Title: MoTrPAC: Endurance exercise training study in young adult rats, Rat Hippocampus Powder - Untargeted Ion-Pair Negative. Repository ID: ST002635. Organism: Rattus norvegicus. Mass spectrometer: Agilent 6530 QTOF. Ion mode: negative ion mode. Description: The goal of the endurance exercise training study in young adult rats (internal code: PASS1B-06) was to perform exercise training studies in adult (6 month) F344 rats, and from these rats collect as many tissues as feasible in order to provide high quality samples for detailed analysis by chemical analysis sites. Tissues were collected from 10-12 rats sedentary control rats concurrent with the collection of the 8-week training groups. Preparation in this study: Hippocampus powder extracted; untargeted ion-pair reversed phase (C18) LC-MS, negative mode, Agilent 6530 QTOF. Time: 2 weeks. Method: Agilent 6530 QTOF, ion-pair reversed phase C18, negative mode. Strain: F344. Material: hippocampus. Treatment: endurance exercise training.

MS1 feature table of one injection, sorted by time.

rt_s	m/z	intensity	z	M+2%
398	59.015	1.5e3	-	-
399	135.030	1.3e3	-	-
400	550.995	1.6e3	-	-
400	766.970	1.2e3	-	-
400	760.959	1.2e3	-	-
400	842.964	1.1e3	-	-
400	455.081	9.8e2	-	-
401	453.019	2.9e3	-	-
401	647.014	2.3e3	-	-
401	938.983	2.0e3	-	-
401	907.042	1.7e3	-	-
401	1034.996	1.5e3	-	-
401	437.055	1.4e3	-	-
401	1037.932	1.3e3	-	-
401	595.021	1.1e3	-	-
401	723.012	1.1e3	-	-
401	1052.944	1.1e3	-	-
402	917.000	2.6e3	-	-
402	713.049	2.5e3	-	-
402	1104.986	1.7e3	-	-
402	1142.947	1.5e3	-	-
402	841.008	1.4e3	-	-
402	570.282	1.4e3	-	-
402	1079.053	1.4e3	-	-
402	1132.973	1.3e3	-	-
402	1120.971	1.2e3	-	-
402	885.063	1.2e3	-	-
402	862.924	1.1e3	-	-
402	268.983	1.1e3	-	-
402	932.980	9.7e2	-	-
403	472.063	4.8e3	1	-
403	819.028	4.8e3	1	-
403	744.986	2.3e3	-	-
403	300.050	2.3e3	-	-
403	1110.996	2.3e3	-	-
403	844.956	1.9e3	-	-
403	491.055	1.8e3	-	-
403	985.023	1.7e3	-	-
403	461.048	1.6e3	-	-
403	350.979	1.5e3	-	-
403	401.024	1.5e3	-	-
403	742.965	1.4e3	-	-
403	1056.918	1.4e3	-	-
403	948.947	1.4e3	-	-
403	1034.936	1.1e3	-	-
403	534.187	1.0e3	-	-
404	897.008	4.3e3	1	18
404	746.978	4.1e3	-	-
404	1016.967	3.7e3	1	19
404	78.960	3.6e3	-	-
404	1185.036	3.0e3	-	-
404	440.991	2.5e3	-	-
404	822.973	2.2e3	-	-
404	1075.038	2.2e3	-	-
404	1179.020	2.2e3	-	-
404	1194.996	2.2e3	-	-
404	1013.024	2.2e3	1	-
404	1119.003	2.1e3	-	-
404	1069.019	2.0e3	-	-
404	484.959	1.9e3	-	-
404	574.965	1.7e3	-	-
404	470.998	1.4e3	-	-
404	1188.980	1.4e3	1	-
404	813.015	1.3e3	-	-
404	764.949	1.2e3	-	-
405	552.983	4.2e3	-	-
405	918.991	4.1e3	1	-
405	1022.983	4.0e3	1	33
405	1112.986	4.0e3	1	30
405	724.995	3.8e3	-	-
405	386.984	3.4e3	-	-
405	1007.008	2.1e3	-	-
405	650.960	1.8e3	-	-
405	946.989	1.8e3	-	-
405	570.954	1.5e3	-	-
405	994.986	1.5e3	-	-
405	492.979	1.4e3	-	-
405	1130.957	1.3e3	-	-
405	666.059	1.3e3	-	-
405	398.939	1.2e3	-	-
405	380.980	1.1e3	-	-
405	464.925	1.0e3	-	-
406	656.974	4.0e3	-	-
406	1038.949	3.2e3	-	-
406	752.994	2.9e3	-	-
406	940.975	2.7e3	1	-
406	1136.928	1.9e3	-	-
406	672.940	1.7e3	-	-
406	678.956	1.6e3	-	-
406	1001.003	1.6e3	-	-
406	872.951	1.5e3	-	-
406	1134.970	1.5e3	1	-
406	942.932	1.4e3	-	-
406	754.954	1.3e3	-	-
406	768.961	1.3e3	-	-
406	366.005	1.1e3	-	-
407	850.970	3.0e3	1	-
407	1044.965	2.0e3	-	-
407	485.014	1.4e3	-	-
407	1060.933	1.3e3	-	-
407	964.916	1.1e3	-	-
407	513.017	1.1e3	-	-
407	1066.958	1.0e3	-	-
409	1038.094	4.1e3	1	-
409	389.097	4.1e3	-	-
409	964.057	3.5e3	1	-
409	882.045	2.9e3	-	-
409	888.061	2.5e3	-	-
409	986.041	2.5e3	-	-
409	1054.058	2.2e3	1	-
409	1152.032	1.8e3	-	-
409	1032.076	1.5e3	-	-
409	635.998	1.5e3	1	-
409	1180.028	1.4e3	-	-
409	1195.998	1.1e3	-	-
410	1023.130	4.8e3	1	-
410	995.134	4.7e3	1	25
410	1173.161	4.6e3	1	-
410	516.039	4.6e3	-	-
410	1099.126	4.6e3	1	-
410	792.043	4.2e3	1	-
410	770.062	3.3e3	-	-
410	688.052	3.1e3	-	-
410	1121.109	2.9e3	-	-
410	620.029	2.7e3	-	-
410	760.103	2.6e3	-	-
410	1190.142	2.1e3	-	-
410	1035.086	2.0e3	-	-
410	534.008	1.9e3	-	-
410	1061.077	1.8e3	-	-
410	1025.110	1.7e3	-	-
410	588.088	1.7e3	-	-
410	863.074	1.5e3	-	-
410	350.040	1.4e3	-	-
410	169.017	1.1e3	-	-
410	958.037	1.1e3	-	-
410	103.040	1.1e3	-	-
411	1130.200	3.1e3	-	-
411	1196.151	2.9e3	1	-
411	851.117	2.4e3	-	-
411	1192.143	2.1e3	-	-
411	943.082	2.1e3	-	-
411	949.095	2.1e3	-	-
411	580.121	2.0e3	-	-
411	843.089	2.0e3	-	-
411	679.105	2.0e3	-	-
411	921.097	1.9e3	-	-
411	1194.143	1.7e3	-	-
411	1182.182	1.5e3	-	-
411	1118.097	1.2e3	-	-
411	448.014	1.1e3	-	-
411	1132.201	1.1e3	-	-
411	605.971	1.1e3	-	-
412	749.085	4.1e3	-	-
412	986.187	4.1e3	1	32
412	905.130	3.8e3	1	-
412	1170.160	3.1e3	1	-
412	1114.236	2.7e3	-	-
412	841.094	2.6e3	-	-
412	1159.785	2.1e3	2	-
412	129.020	2.0e3	-	-
412	895.170	2.0e3	-	-
412	324.088	1.9e3	-	-
412	1103.745	1.7e3	-	-
412	1176.164	1.6e3	-	-
412	1178.764	1.5e3	-	-
412	1056.168	1.5e3	-	-
412	288.067	1.3e3	-	-
412	1189.758	1.3e3	1	-
412	1079.157	1.2e3	-	-
412	1085.273	1.0e3	-	-
412	751.084	1.0e3	-	-
412	654.112	1.0e3	-	-
413	406.002	4.6e3	1	-
413	755.102	4.4e3	1	-
413	476.077	3.1e3	1	-
413	1040.201	2.5e3	1	-
413	1170.780	1.9e3	1	-
413	868.092	1.7e3	-	-
413	608.134	1.6e3	-	-
413	1172.279	1.5e3	-	-
413	520.089	1.3e3	-	-
413	691.060	1.3e3	1	103
413	667.082	1.2e3	-	-
413	1181.184	1.2e3	-	-
414	730.115	3.5e3	-	-
414	1037.196	3.0e3	1	40
414	634.046	2.2e3	-	-
414	1096.121	2.0e3	-	-
414	1084.168	2.0e3	-	-
414	1133.761	1.6e3	2	-
414	806.059	1.5e3	-	-
414	254.079	1.5e3	-	-
414	741.040	1.5e3	-	-
414	853.080	1.3e3	-	-
414	1132.112	1.3e3	-	-
414	667.128	1.2e3	-	-
414	1134.116	1.1e3	-	-
414	864.075	1.0e3	-	-
415	747.134	4.3e3	-	-
415	941.130	4.3e3	1	-
415	1098.180	3.2e3	1	-
415	612.065	3.0e3	-	-
415	1092.162	2.5e3	1	-
415	746.040	2.3e3	-	-
415	791.098	2.1e3	-	-
415	1059.178	2.1e3	-	-
415	473.989	2.1e3	-	-
415	1075.107	2.1e3	-	-
415	495.082	2.0e3	-	-
415	957.096	1.9e3	-	-
415	628.030	1.8e3	-	-
415	979.083	1.8e3	-	-
415	935.109	1.7e3	-	-
415	361.996	1.5e3	-	-
415	803.054	1.4e3	-	-
415	1188.194	1.3e3	-	-
415	807.062	1.3e3	-	-
415	805.140	1.1e3	-	-
415	1120.163	9.8e2	-	-
416	867.093	4.1e3	-	-
416	456.018	2.9e3	-	-
416	936.195	2.3e3	-	-
416	963.113	2.1e3	-	-
416	883.059	1.9e3	-	-
416	621.145	1.9e3	-	-
416	875.089	1.9e3	-	-
416	719.955	1.4e3	-	-
416	316.099	1.3e3	-	-
416	740.033	1.2e3	-	-
416	861.076	1.2e3	-	-
417	552.044	4.3e3	-	-
417	568.010	3.9e3	-	-
417	897.076	3.9e3	1	29
417	785.083	2.9e3	1	-
417	903.092	2.7e3	-	-
417	672.004	2.5e3	-	-
417	1015.084	2.4e3	-	-
417	1001.068	2.0e3	-	-
417	1031.050	1.9e3	-	-
417	629.113	1.7e3	-	-
417	919.057	1.7e3	-	-
417	753.181	1.6e3	-	-
417	889.075	1.6e3	-	-
417	880.011	1.4e3	-	-
417	937.033	1.4e3	-	-
417	300.049	1.2e3	-	-
417	1037.069	1.1e3	-	-
417	1149.060	1.1e3	-	-
418	686.019	4.4e3	1	-
418	617.184	3.3e3	-	-
418	819.994	2.6e3	-	-
418	707.999	2.5e3	-	-
418	448.113	2.3e3	-	-
418	589.992	2.2e3	-	-
418	680.000	2.2e3	-	-
418	805.979	1.9e3	-	-
418	283.000	1.6e3	-	-
418	560.011	1.6e3	-	-
418	731.115	1.4e3	-	-
418	873.998	1.3e3	-	-
418	1165.028	1.3e3	-	-
418	665.987	1.2e3	-	-
418	723.968	1.0e3	-	-
419	536.096	4.0e3	1	-
419	1031.989	3.5e3	1	-
419	288.121	2.4e3	-	-
419	701.985	2.2e3	-	-
419	813.977	2.2e3	-	-
419	947.950	1.6e3	-	-
419	933.936	1.5e3	-	-
419	372.921	1.5e3	-	-
419	602.924	1.3e3	-	-
419	995.051	1.3e3	-	-
419	596.010	1.3e3	-	-
419	841.977	1.1e3	-	-
419	768.019	1.0e3	-	-
419	1067.912	1.0e3	-	-
420	446.098	4.6e3	-	-
420	110.986	3.5e3	-	-
420	244.960	2.9e3	-	-
420	356.952	2.3e3	-	-
420	484.908	2.1e3	-	-
420	596.902	1.9e3	-	-
420	618.886	1.9e3	-	-
420	178.884	1.8e3	-	-
420	730.874	1.6e3	-	-
420	610.887	1.3e3	-	-
420	953.972	1.2e3	-	-
420	752.858	1.1e3	-	-
420	492.876	1.1e3	-	-
421	210.911	3.0e3	-	-
421	476.912	1.7e3	-	-
421	624.904	1.5e3	-	-
421	512.911	1.5e3	-	-
421	222.978	1.5e3	-	-
421	558.078	1.2e3	-	-
421	364.918	1.0e3	-	-
421	550.946	9.7e2	-	-
422	490.928	3.0e3	-	-
422	506.893	1.7e3	-	-
422	498.890	1.3e3	-	-
422	640.866	1.1e3	-	-
423	378.935	2.4e3	-	-
423	341.003	1.3e3	-	-
423	474.978	1.2e3	-	-
423	362.986	1.1e3	-	-
425	496.960	1.4e3	-	-
426	722.885	1.0e3	-	-
427	372.958	9.7e2	-	-
427	1042.052	9.7e2	-	-
428	59.014	2.6e3	-	-
428	930.057	1.7e3	-	-
428	243.027	1.7e3	-	-
428	914.099	1.6e3	-	-
428	347.103	1.6e3	-	-
428	672.258	1.6e3	-	-
428	916.036	1.5e3	-	-
429	229.012	4.0e3	-	-
429	969.183	2.8e3	1	24
429	818.058	2.6e3	1	-
429	894.050	2.4e3	1	-
429	856.098	2.2e3	1	-
429	1010.212	1.9e3	-	-
429	812.042	1.8e3	-	-
429	1086.135	1.5e3	1	-
429	908.072	1.4e3	-	-
429	652.045	1.3e3	-	-
430	963.156	4.2e3	1	18
430	576.030	3.8e3	-	-
430	982.151	2.3e3	-	-
430	328.936	1.9e3	-	-
430	578.025	1.7e3	-	-
430	645.041	1.7e3	-	-
430	468.129	1.3e3	-	-
430	962.594	1.3e3	-	-
430	319.044	1.3e3	-	-
430	408.010	1.2e3	-	-
430	874.108	1.0e3	-	-
431	638.025	3.6e3	-	-
431	601.078	3.4e3	-	-
431	612.069	2.1e3	-	-
431	955.116	1.8e3	2	-
431	655.994	1.7e3	-	-
431	328.939	1.3e3	-	-
431	1023.619	1.2e3	2	-
431	804.040	1.1e3	-	-
432	698.078	4.3e3	1	44
432	1012.630	2.7e3	2	-
432	820.090	2.5e3	-	-
432	832.102	1.3e3	-	-
432	809.155	1.2e3	1	-
432	880.039	1.2e3	-	-
433	983.155	1.2e3	-	-
434	1015.638	3.7e3	2	-
434	954.615	2.4e3	1	-
434	1064.626	2.0e3	2	-
434	563.038	2.0e3	-	-
434	952.138	1.9e3	1	-
434	766.087	1.6e3	-	-
434	880.030	1.4e3	-	-
434	859.138	1.4e3	-	-
434	1072.622	1.3e3	-	-
434	800.029	1.2e3	-	-
434	943.621	1.1e3	-	-
434	196.895	1.1e3	-	-
434	778.042	1.0e3	-	-
435	720.052	4.5e3	1	45
435	726.042	3.5e3	1	-
435	196.029	2.8e3	-	-
435	802.030	1.8e3	-	-
435	804.047	1.4e3	-	-
435	96.970	1.4e3	-	-
435	826.105	1.3e3	-	-
435	902.086	1.2e3	-	-
435	1065.627	1.1e3	-	-
436	798.025	1.2e3	-	-
436	1177.156	1.0e3	-	-
437	603.049	1.5e3	-	-
437	1064.075	1.5e3	-	-
438	61.989	3.6e3	-	-
438	1029.115	2.3e3	1	-
438	1023.102	2.0e3	-	-
438	508.109	1.6e3	-	-
438	404.048	1.5e3	-	-
438	1106.118	1.1e3	1	-
439	358.946	1.5e3	-	-
439	966.096	1.4e3	1	-
440	420.017	1.3e3	-	-
440	949.089	1.2e3	-	-
441	604.056	3.9e3	1	-
441	519.052	3.5e3	1	-
441	259.023	3.2e3	-	-
441	667.077	1.9e3	-	-
441	426.029	1.7e3	-	-
441	407.023	1.3e3	-	-
441	1047.067	1.0e3	-	-
441	626.035	1.0e3	-	-
442	173.009	2.1e3	-	-
442	502.016	1.7e3	-	-
